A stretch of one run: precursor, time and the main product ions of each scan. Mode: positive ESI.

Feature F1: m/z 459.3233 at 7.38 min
(89.0604 20)
(102.0669 3)
(107.0707 5)
(131.0533 3)
(133.0853 34)
(134.0905 8)
(135.0765 3)
(135.1062 4)
(146.0973 3)
(173.1115 3)
(177.1096 12)
(178.1298 5)
(179.1010 2)
(195.1271 5)
(199.1250 3)
(207.1023 3)
(210.1026 4)
(218.1962 2)
(221.1353 5)
(233.1571 3)
(239.2448 10)
(243.1001 3)
(245.1346 3)
(283.2612 100)
(284.2666 44)
(285.2803 5)
(310.3113 4)
(311.2003 4)
(311.3072 3)
(312.1832 2)
(319.2193 3)
(321.2836 2)
(371.2265 3)
(456.7851 3)
(456.8991 3)
(457.2613 3)

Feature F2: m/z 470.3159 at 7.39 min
(89.0627 10)
(109.0988 15)
(121.1001 9)
(123.1140 7)
(137.1284 7)
(153.1342 13)
(171.0616 7)
(179.1706 7)
(188.0578 8)
(189.1070 6)
(190.1733 8)
(198.1027 10)
(213.0632 7)
(224.1418 7)
(239.2350 18)
(242.1765 9)
(248.1528 7)
(252.9178 9)
(283.2615 100)
(284.2380 6)
(284.2673 37)
(297.2449 11)
(308.2399 7)
(322.3202 14)
(323.3122 13)
(332.3251 10)
(333.1828 7)
(335.3085 6)
(351.2147 9)
(412.8557 6)
(459.3673 7)
(466.2726 10)
(468.4418 10)
(470.3177 24)

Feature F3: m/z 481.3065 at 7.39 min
(81.0684 4)
(83.0462 3)
(83.0845 3)
(87.0336 4)
(89.0605 7)
(95.0783 3)
(101.0959 3)
(107.0827 3)
(109.0990 3)
(123.0902 5)
(135.1158 7)
(155.1016 3)
(169.0126 4)
(171.1410 6)
(187.1520 3)
(189.1617 6)
(209.1533 3)
(227.2123 5)
(239.1490 3)
(250.1852 3)
(251.1632 3)
(255.2324 6)
(256.2349 3)
(263.8452 3)
(278.2109 3)
(283.2625 37)
(299.2488 3)
(300.2140 4)
(303.1169 3)
(308.1452 3)
(321.2804 3)
(334.2788 3)
(374.2686 3)
(421.2288 4)
(479.3399 18)
(481.3066 100)

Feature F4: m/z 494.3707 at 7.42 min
(81.0698 16)
(83.0841 7)
(89.0623 18)
(91.0563 7)
(93.0714 8)
(117.0735 11)
(120.0371 10)
(133.1087 7)
(134.1053 9)
(135.1138 12)
(141.0196 7)
(149.1380 9)
(164.1150 14)
(177.0965 6)
(178.1134 6)
(188.0984 7)
(195.1160 8)
(195.1405 9)
(214.1474 7)
(247.2456 6)
(255.2342 100)
(256.2422 14)
(267.0717 7)
(267.1186 8)
(281.2480 7)
(283.1628 7)
(283.2667 7)
(309.2769 8)
(319.0631 10)
(347.2982 7)
(361.2846 7)
(423.1947 8)
(437.3009 9)
(439.8478 6)
(447.3555 6)
(477.3569 6)

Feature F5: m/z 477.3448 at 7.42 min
(95.0846 5)
(96.0863 6)
(98.9828 9)
(99.1168 5)
(107.0472 7)
(107.0835 6)
(109.1024 6)
(115.0438 6)
(115.0725 6)
(118.0865 5)
(119.0835 6)
(133.0860 4)
(134.0867 6)
(135.0793 6)
(157.1251 12)
(163.1454 5)
(179.1784 6)
(181.1052 5)
(187.1100 5)
(195.1205 6)
(227.1986 5)
(235.2219 5)
(255.1825 5)
(255.2311 100)
(256.2296 7)
(267.1493 5)
(283.2672 8)
(284.2631 8)
(323.2776 6)
(357.2724 6)
(372.2320 5)
(373.3068 6)
(398.2521 5)
(441.3279 5)
(459.3853 4)
(475.4902 10)

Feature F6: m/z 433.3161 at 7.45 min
(81.0695 3)
(95.0843 2)
(98.9839 20)
(109.0609 3)
(123.0445 3)
(151.0123 2)
(151.1494 4)
(170.0963 3)
(171.1153 4)
(199.0092 3)
(213.0089 3)
(233.1514 2)
(248.9943 2)
(255.2330 100)
(256.2325 27)
(257.2321 2)
(258.2300 3)
(279.2273 3)
(283.2608 3)
(289.1964 3)
(313.2576 3)
(339.2759 6)
(359.2570 4)
(374.2131 4)
(375.2897 2)
(387.3350 2)
(415.2620 4)
(416.2036 2)
(417.3405 3)
(431.2871 3)
(431.3161 4)

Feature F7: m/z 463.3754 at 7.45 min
(83.0859 14)
(95.0846 4)
(111.1153 3)
(124.1105 4)
(130.0790 3)
(133.0896 4)
(137.0610 3)
(153.1612 3)
(164.8566 5)
(165.0904 49)
(177.0868 6)
(177.1273 7)
(185.0967 4)
(187.1506 3)
(189.0893 8)
(189.1637 4)
(191.1046 13)
(191.1833 4)
(192.1131 4)
(204.1474 6)
(205.1199 9)
(215.1362 6)
(231.1011 3)
(231.1360 6)
(232.1381 5)
(233.1538 6)
(275.2642 4)
(345.2765 4)
(359.2555 3)
(361.2722 3)
(427.3575 100)
(428.3604 34)
(429.3621 8)
(449.3214 4)
(461.3119 5)
(461.3937 4)

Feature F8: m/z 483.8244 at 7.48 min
(90.0594 13)
(98.9876 18)
(110.1059 15)
(128.1090 18)
(133.0835 13)
(145.1006 23)
(151.0746 15)
(191.1051 22)
(201.0342 12)
(207.1734 21)
(236.1366 16)
(245.1557 18)
(255.2205 15)
(259.2418 15)
(265.2453 14)
(266.2530 13)
(289.2784 12)
(294.3226 15)
(308.1137 16)
(309.2790 64)
(310.2938 20)
(313.2683 31)
(336.3220 100)
(337.3208 18)
(364.3266 13)
(367.3566 15)
(376.1358 18)
(380.3599 24)
(397.3338 18)
(425.3126 23)
(432.9299 11)
(449.3355 16)
(453.2745 20)
(464.2603 20)
(481.2471 15)
(481.3421 32)

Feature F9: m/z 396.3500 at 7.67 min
(81.0696 4)
(83.0837 4)
(86.0961 47)
(87.0987 2)
(95.0848 4)
(97.0992 2)
(132.1013 100)
(133.1029 7)
(179.1823 2)
(350.3438 7)
(351.3478 2)
(396.3486 41)

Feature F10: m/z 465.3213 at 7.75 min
(83.0521 5)
(101.0591 4)
(117.0927 4)
(119.0867 7)
(123.0786 5)
(125.0884 5)
(127.1450 5)
(133.0981 4)
(135.1161 10)
(139.0774 5)
(149.0984 5)
(165.0887 19)
(166.1023 6)
(180.1451 5)
(188.0945 4)
(204.1500 4)
(227.2053 11)
(239.1512 6)
(240.1823 4)
(255.2139 5)
(269.2479 8)
(283.2594 4)
(337.6984 5)
(347.3276 7)
(405.2985 20)
(406.3111 7)
(427.3773 7)
(429.0850 6)
(429.3356 4)
(445.3606 7)
(446.3711 6)
(448.3228 5)
(448.3625 4)
(463.1052 5)
(463.3691 6)
(465.3176 100)

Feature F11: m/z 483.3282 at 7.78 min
(83.0860 2)
(86.0624 2)
(93.8966 2)
(99.1121 3)
(121.0986 2)
(123.1161 6)
(133.0868 3)
(145.0913 2)
(168.1068 4)
(189.1607 2)
(198.9979 3)
(199.1774 3)
(219.2110 2)
(243.2822 3)
(244.1865 3)
(271.1426 3)
(297.1926 3)
(303.3155 3)
(361.3068 9)
(366.3169 2)
(378.3486 2)
(391.2932 2)
(431.1941 3)
(441.2354 2)
(442.2944 2)
(445.2291 2)
(449.3239 2)
(464.1960 2)
(479.0213 3)
(481.2673 6)
(481.3490 100)
(481.4471 3)
(481.5665 3)
(483.3287 21)

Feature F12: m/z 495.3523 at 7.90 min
(85.1015 3)
(87.0419 6)
(89.0605 16)
(95.0845 5)
(97.1025 2)
(131.0689 2)
(133.0856 19)
(146.0922 2)
(155.1023 5)
(177.1121 8)
(178.1235 2)
(199.1252 3)
(221.1386 3)
(267.2611 2)
(311.2447 2)
(311.2944 100)
(312.2991 34)
(313.3053 3)
(327.2046 3)
(493.3405 3)

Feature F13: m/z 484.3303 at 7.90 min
(75.0440 3)
(85.1024 5)
(89.0581 6)
(95.0845 3)
(107.0852 3)
(113.1297 3)
(118.0906 3)
(125.1334 3)
(131.0684 5)
(133.0835 5)
(134.1135 3)
(135.0927 4)
(135.1167 4)
(155.0966 3)
(166.0911 5)
(167.1870 4)
(177.1122 3)
(188.1086 5)
(210.1185 4)
(221.1089 3)
(221.1395 4)
(228.2395 4)
(233.1752 3)
(311.2939 100)
(312.2956 28)
(313.3015 4)
(333.1898 7)
(343.7471 3)
(351.1959 5)
(421.2454 3)
(441.3586 3)
(480.5298 3)
(480.9459 3)
(481.3433 5)
(481.3968 4)
(482.3593 7)

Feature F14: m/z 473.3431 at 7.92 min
(83.0868 2)
(87.0416 2)
(89.0599 20)
(95.0844 3)
(97.1044 4)
(115.1123 3)
(117.0925 6)
(121.0979 3)
(123.1196 3)
(124.0594 2)
(133.0875 23)
(134.0919 5)
(135.0945 3)
(177.1147 8)
(178.1140 5)
(227.1982 6)
(290.2889 3)
(292.2751 2)
(311.2408 2)
(311.2958 100)
(312.2980 26)
(313.3035 3)
(324.3271 5)
(441.2630 3)
(459.2913 2)
(471.3330 3)

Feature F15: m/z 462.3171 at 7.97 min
(85.0640 4)
(87.0445 5)
(89.0593 3)
(95.0857 4)
(98.1034 4)
(133.0862 3)
(155.1737 2)
(159.1157 3)
(177.1164 3)
(179.1099 4)
(185.1166 3)
(195.1073 2)
(206.0491 3)
(210.1259 5)
(223.1008 3)
(239.1528 5)
(257.2264 3)
(283.2191 5)
(283.2628 100)
(284.1934 2)
(284.2679 34)
(299.0664 3)
(309.2816 4)
(311.2929 22)
(323.3007 3)
(330.3284 2)
(331.2150 3)
(337.2398 3)
(353.0495 5)
(398.2108 4)
(407.2429 3)
(419.3678 6)
(423.2944 3)
(445.3685 3)
(456.2998 4)
(460.4479 2)

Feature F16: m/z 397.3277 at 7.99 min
(86.0972 7)
(127.1543 7)
(133.0978 9)
(157.1016 8)
(161.0912 6)
(202.0746 5)
(229.1540 8)
(236.2461 7)
(247.2409 6)
(263.2708 5)
(269.1585 11)
(280.3080 7)
(306.1589 8)
(311.2968 6)
(339.3066 7)
(361.3095 6)
(363.3072 10)
(380.3174 6)
(381.3408 5)
(395.3355 7)
(395.3622 9)
(397.3273 100)

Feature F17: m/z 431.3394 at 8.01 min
(91.0519 3)
(95.0879 3)
(98.9849 4)
(119.0592 3)
(120.0822 12)
(121.0977 2)
(131.0487 3)
(137.1303 2)
(138.0979 3)
(149.0614 3)
(151.0737 2)
(163.1516 2)
(164.0858 3)
(165.0918 8)
(166.0873 15)
(178.9989 3)
(181.1062 4)
(190.1197 2)
(227.2032 3)
(233.2242 3)
(241.2515 2)
(248.2440 3)
(261.1864 2)
(267.2678 3)
(283.2635 5)
(284.2831 3)
(309.8407 4)
(310.2871 3)
(311.2948 100)
(312.3006 30)
(313.2984 2)
(314.1432 3)
(314.3047 4)
(315.2325 2)
(412.3407 3)
(429.7857 3)

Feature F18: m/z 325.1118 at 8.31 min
(85.0300 55)
(99.0435 58)
(125.1296 85)
(129.0686 58)
(141.0902 70)
(145.0488 70)
(170.1660 100)
(171.1191 88)
(207.1424 76)
(215.1703 85)
(227.1802 97)
(229.2404 88)
(256.2515 64)
(267.2029 64)
(306.2934 55)
(309.0999 70)
(323.3365 94)

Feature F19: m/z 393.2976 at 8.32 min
(81.0686 6)
(105.0708 5)
(135.1192 6)
(137.1339 5)
(149.0246 4)
(191.0961 5)
(191.1822 6)
(195.1188 6)
(195.1827 4)
(201.1599 6)
(204.1913 7)
(225.1251 3)
(232.2128 5)
(265.2216 6)
(329.3098 4)
(333.2651 5)
(343.3161 5)
(357.2772 11)
(388.0599 4)
(390.8208 3)
(391.1735 3)
(391.3041 11)
(393.3016 100)

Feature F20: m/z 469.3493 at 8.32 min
(81.0682 9)
(97.0965 8)
(98.1066 6)
(111.1143 9)
(116.9017 8)
(119.0390 9)
(126.0247 7)
(151.1410 6)
(165.1667 8)
(208.0726 9)
(225.1902 7)
(291.3011 22)
(293.2564 7)
(300.2570 5)
(301.2561 6)
(329.3064 9)
(364.2693 9)
(380.9816 10)
(407.2932 6)
(409.3600 6)
(411.2228 6)
(427.2323 9)
(433.3850 6)
(435.4149 6)
(450.3718 7)
(451.2845 11)
(464.3200 7)
(466.5344 26)
(466.9963 5)
(467.2899 5)
(467.3761 14)
(467.5551 13)
(469.3485 100)

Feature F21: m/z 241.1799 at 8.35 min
(85.0955 79)
(223.0404 100)

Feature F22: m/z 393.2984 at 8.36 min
(83.0846 2)
(97.0985 2)
(109.0984 10)
(111.1147 2)
(112.1144 2)
(113.1157 1)
(113.1307 3)
(115.0894 2)
(119.0738 2)
(131.0568 2)
(135.1249 1)
(149.0230 35)
(149.1315 1)
(167.0300 8)
(168.0380 4)
(178.1676 1)
(187.1517 1)
(195.1226 2)
(199.1526 1)
(218.1924 1)
(233.1760 1)
(257.1898 1)
(267.2635 2)
(287.2707 1)
(331.8184 1)
(359.2744 1)
(373.3379 2)
(375.3464 1)
(391.1499 1)
(391.3053 9)
(393.2973 100)

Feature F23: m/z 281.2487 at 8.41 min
(83.0825 100)
(84.0796 28)
(85.0286 85)
(94.0754 46)
(95.0848 36)
(97.1009 57)
(111.1196 36)
(119.0823 36)
(121.1040 43)
(137.1368 39)
(139.1095 39)
(165.1676 30)
(171.0748 34)
(175.1402 30)
(181.1586 28)
(219.2112 43)
(225.1863 37)
(252.2778 39)
(263.2403 84)
(265.2502 33)
(266.2980 37)
(281.2476 76)

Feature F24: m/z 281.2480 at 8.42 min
(81.0728 72)
(83.0711 39)
(84.0791 61)
(84.0892 67)
(85.1008 43)
(95.0820 33)
(97.0999 46)
(101.0576 31)
(111.1176 44)
(113.0913 50)
(119.0881 65)
(121.1041 100)
(127.0703 52)
(129.0495 70)
(129.0917 89)
(133.1010 100)
(141.1241 44)
(151.1173 74)
(152.1141 67)
(153.1249 52)
(176.1472 50)
(177.0220 57)
(190.8833 59)
(192.1372 41)
(207.1763 39)
(225.1901 48)
(234.8890 44)
(235.2508 63)
(247.2428 50)
(253.2531 52)
(279.2301 31)

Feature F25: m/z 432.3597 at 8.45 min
(85.1022 5)
(89.0569 7)
(93.0693 5)
(95.0862 7)
(98.9840 100)
(109.0990 12)
(116.9989 11)
(123.1226 9)
(125.1350 7)
(126.0988 10)
(135.0837 11)
(152.0848 17)
(157.0957 6)
(164.0837 25)
(165.0897 32)
(177.0847 6)
(178.0969 6)
(189.0928 14)
(191.1074 47)
(207.0996 6)
(208.0880 7)
(213.0024 13)
(216.2258 7)
(228.9988 6)
(263.1678 7)
(289.2725 6)
(325.3084 14)
(326.3121 6)
(390.8887 6)
(397.3345 6)
(403.3370 6)
(413.3532 7)
(415.2447 7)
(429.3849 10)
(430.2682 14)
(430.3722 18)

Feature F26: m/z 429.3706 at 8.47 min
(117.0867 6)
(121.0614 9)
(137.0562 6)
(145.1055 15)
(152.0694 8)
(161.1078 13)
(163.1151 6)
(164.0808 16)
(165.0924 60)
(175.1493 7)
(179.1083 9)
(193.0867 9)
(197.0159 9)
(205.1013 7)
(205.1211 16)
(233.1525 7)
(309.1977 8)
(311.2868 14)
(370.2357 7)
(372.3743 6)
(411.3538 8)
(426.4129 6)
(427.3059 32)
(427.3624 9)
(427.4040 13)
(429.3686 100)

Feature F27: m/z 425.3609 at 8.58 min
(85.0654 3)
(93.0722 6)
(107.0499 7)
(111.1164 3)
(146.9733 5)
(151.1483 3)
(153.0652 3)
(156.1389 3)
(161.1325 4)
(165.0910 3)
(171.0773 5)
(175.1309 3)
(201.1268 4)
(237.1291 4)
(261.2564 4)
(265.1610 3)
(280.2137 5)
(313.8856 4)
(362.3836 5)
(370.3231 3)
(405.3465 3)
(407.3254 3)
(407.3549 4)
(423.3077 2)
(423.3354 4)
(425.3568 100)

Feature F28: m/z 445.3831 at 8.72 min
(109.1047 8)
(121.1005 6)
(147.1181 6)
(164.0809 10)
(173.1337 6)
(179.0676 5)
(181.0847 5)
(188.1178 6)
(193.0798 8)
(201.1235 6)
(201.8671 6)
(207.1161 6)
(217.1186 7)
(225.0238 5)
(225.1837 8)
(229.1019 6)
(274.1851 5)
(275.2403 8)
(288.1981 6)
(293.1663 5)
(309.2992 6)
(310.2257 5)
(339.3267 100)
(340.3268 31)
(342.3317 7)
(358.7256 5)
(385.3509 7)
(389.3521 8)
(417.2538 5)
(427.3705 7)
(428.3615 13)
(429.0910 7)
(430.0776 5)
(443.3336 21)
(443.4655 5)
(443.8278 6)

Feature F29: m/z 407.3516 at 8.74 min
(81.0734 9)
(95.0467 9)
(95.0860 7)
(97.1052 8)
(98.9841 17)
(107.0862 9)
(113.1339 6)
(121.1033 8)
(138.1329 7)
(141.0533 42)
(172.0768 7)
(179.0812 7)
(180.1868 7)
(183.1119 5)
(191.1788 6)
(195.1222 5)
(201.1634 10)
(231.1808 7)
(263.2477 6)
(267.1374 5)
(283.1670 8)
(320.1100 6)
(341.2166 7)
(369.2963 6)
(371.3228 6)
(405.0844 6)
(405.1758 6)
(405.2561 7)
(405.3242 23)
(405.3666 8)
(407.3514 100)

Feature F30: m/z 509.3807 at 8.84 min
(83.0853 6)
(98.9832 6)
(109.1016 5)
(115.0805 6)
(117.0862 4)
(135.1169 5)
(136.1227 4)
(161.1359 5)
(175.1074 5)
(183.2099 7)
(197.0824 5)
(227.0562 3)
(227.1280 5)
(227.1910 3)
(267.1761 4)
(275.1967 6)
(283.2642 6)
(284.2867 3)
(311.2827 5)
(311.3250 3)
(313.2532 5)
(335.9296 3)
(341.3008 3)
(398.3289 4)
(480.4752 3)
(481.2540 6)
(506.3044 4)
(506.4043 4)
(507.3451 10)
(509.3770 100)

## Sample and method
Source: Homo sapiens
Acquired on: maXis impact HD
Preparation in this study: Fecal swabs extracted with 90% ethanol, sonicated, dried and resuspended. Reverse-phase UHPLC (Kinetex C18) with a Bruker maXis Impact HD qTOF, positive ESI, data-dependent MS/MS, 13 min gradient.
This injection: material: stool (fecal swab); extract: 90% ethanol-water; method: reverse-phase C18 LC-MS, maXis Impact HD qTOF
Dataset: American Gut Phase 1 - Metabolomics
MassIVE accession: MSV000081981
